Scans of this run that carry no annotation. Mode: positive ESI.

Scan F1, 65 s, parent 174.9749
**very strong (over 70%)** 138.9524
**strong (30 to 70%)** 156.9664	174.9714
**medium (10 to 30%)** 97.9570	106.9597	116.9348	117.9733	118.9285	120.9270	120.9522	121.9402	122.9494	131.0852	132.9855	133.9776	134.9435	134.9804	135.9394	135.9719	139.9503	140.9598	142.9635	148.9446	157.9517	158.9707	168.9682	172.9652
**weak (up to 10%)** 115.9566	131.1467	160.9024

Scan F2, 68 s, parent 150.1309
**very strong (over 70%)** 134.0954	135.1031
**medium (10 to 30%)** 94.0899	104.0100	106.0659	107.0738	108.0737	116.9315	120.0791	120.9423	134.9757	136.0994	138.9514
**weak (up to 10%)** 122.8649	134.9430

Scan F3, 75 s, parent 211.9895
**very strong (over 70%)** 97.9579	124.9742	133.9778
**strong (30 to 70%)** 106.9644	107.9673	115.9691	134.9429	134.9733	186.9615
**medium (10 to 30%)** 88.9534	89.9531	98.9552	100.9317	116.9271	117.9645	122.9575	125.9828	126.9753	132.9050	140.9624	143.9912	145.9537	151.9548	152.9500	154.9497	160.9098	163.9535	164.9232	168.9562	172.9676	177.9631	178.9707	183.1563	188.9573	194.9092	200.9349

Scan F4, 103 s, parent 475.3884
**very strong (over 70%)** 207.0712
**strong (30 to 70%)** 149.0469	223.0637	224.0645
**medium (10 to 30%)** 201.0710	224.9163	227.0764	241.0782	265.0244	268.1293	287.8478	292.8974	304.3249	309.1664	312.3780	313.8662	324.1852	324.9202	325.7961	329.9041	332.9003	341.3558	342.8134	342.8466	346.8454	354.2117	355.8654	357.8618	373.8296	378.8531	380.9355	405.8158	408.8443	414.8662	430.8590	473.3152

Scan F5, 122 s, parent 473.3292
**very strong (over 70%)** 207.0698	223.0618
**strong (30 to 70%)** 149.0408	207.0229	225.0288	270.9331	313.8191	330.3800	337.1646	342.8120	352.1682	360.8558	362.3772	387.2016	426.2717	451.7936	453.2924	458.8558
**medium (10 to 30%)** 133.0541	167.0509	196.9599	202.0563	219.0652	230.9425	239.0882	277.2028	308.9027	320.9134	336.8832	342.8526	364.8480	394.7926	401.8907	410.8370	416.8735	450.8381

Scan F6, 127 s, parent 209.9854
**very strong (over 70%)** 133.9794
**strong (30 to 70%)** 88.9549	106.9642	115.9694	124.9727	127.9436	142.9832
**medium (10 to 30%)** 97.9607	98.9620	110.9749	120.9597	125.9390	127.0066	132.8981	134.9441	136.9480	138.0729	138.9559	138.9935	140.9585	143.9500	144.9594	145.9483	150.9579	156.9856	158.9702	159.9820	160.8971	163.9585	173.9320	176.9834	179.0319	182.9785	188.9353	194.9082	195.9085

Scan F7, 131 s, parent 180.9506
**very strong (over 70%)** 116.9315
**strong (30 to 70%)** 97.9659	101.9507	134.9427	140.9605	176.9808
**medium (10 to 30%)** 94.9373	102.9450	119.0194	119.8982	122.9552	134.9039	135.9437	136.9713	138.9137	138.9676	139.1225	142.9917	150.9138	152.9502	154.9475	155.9822	158.9666	164.9768
**weak (up to 10%)** 98.0317

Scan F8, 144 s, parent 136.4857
**very strong (over 70%)** 116.9323	134.9419
**strong (30 to 70%)** 97.9590	115.9695	133.9756
**medium (10 to 30%)** 88.9549	89.9721	97.9945	98.9622	106.9598	107.9539	108.9570	116.9725	117.1296	117.9344	121.0934	124.9742	134.0940	134.9781
**weak (up to 10%)** 118.9611

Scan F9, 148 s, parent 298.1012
**very strong (over 70%)** 136.0625
**medium (10 to 30%)** 117.9990	119.0347	132.9761	137.0641	140.9146	141.0115	144.9930	152.0574	157.8996	178.9973	194.9112	202.8974	205.8649	212.9253	214.9258	221.9644	231.9296	232.9278	233.9172	234.8972	236.1922	242.9101	245.9188	253.9447	254.8716	259.9388	260.9032	269.9219	271.9168	278.9058	279.8953	284.8999	288.9113
**weak (up to 10%)** 160.0097	202.9371

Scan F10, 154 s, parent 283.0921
**very strong (over 70%)** 136.0626
**medium (10 to 30%)** 111.0504	130.0843	137.0634	155.1037	165.0126	185.9301	192.9448	194.9042	201.9489	208.9028	215.0659	223.9108	224.8986	226.9005	226.9826	227.8830	230.9275	233.9221	242.9287	243.2359	253.9352	261.9094	262.9216	269.9162	271.0741
**weak (up to 10%)** 111.1196	132.0071	186.9001	196.1342	205.9477	231.9205	252.9087	260.9026	264.9198	280.0932

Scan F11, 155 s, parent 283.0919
**very strong (over 70%)** 136.0624
**medium (10 to 30%)** 137.0660	212.9228	224.8988	251.9025	258.9351	269.9251
**weak (up to 10%)** 97.9922	127.0805	135.9853	139.0754	176.9315	185.9189	188.9651	192.9362	201.9231	216.8906	216.9311	223.1101	225.9101	227.8831	232.8880	233.9096	237.1233	237.9262	242.9315	243.9282	246.8993	248.1581	250.9435	257.9337	260.9255	262.9213	270.9230	271.9328	274.9011

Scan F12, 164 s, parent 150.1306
**very strong (over 70%)** 135.1042
**strong (30 to 70%)** 134.0965	150.1287
**medium (10 to 30%)** 91.0550	116.9347	120.0765	136.1098
**weak (up to 10%)** 97.9588	103.0582	106.0618	107.0726	111.9561	115.0495	117.0541	121.0783	122.0588	123.0634	135.9392	146.9865	147.8806

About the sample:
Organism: Acropora yongei
Mass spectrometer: maXis
Sample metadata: extract: 70% methanol; method: C18 UPLC, positive ESI, maXis Q-TOF; material: coral tissue extract
Study: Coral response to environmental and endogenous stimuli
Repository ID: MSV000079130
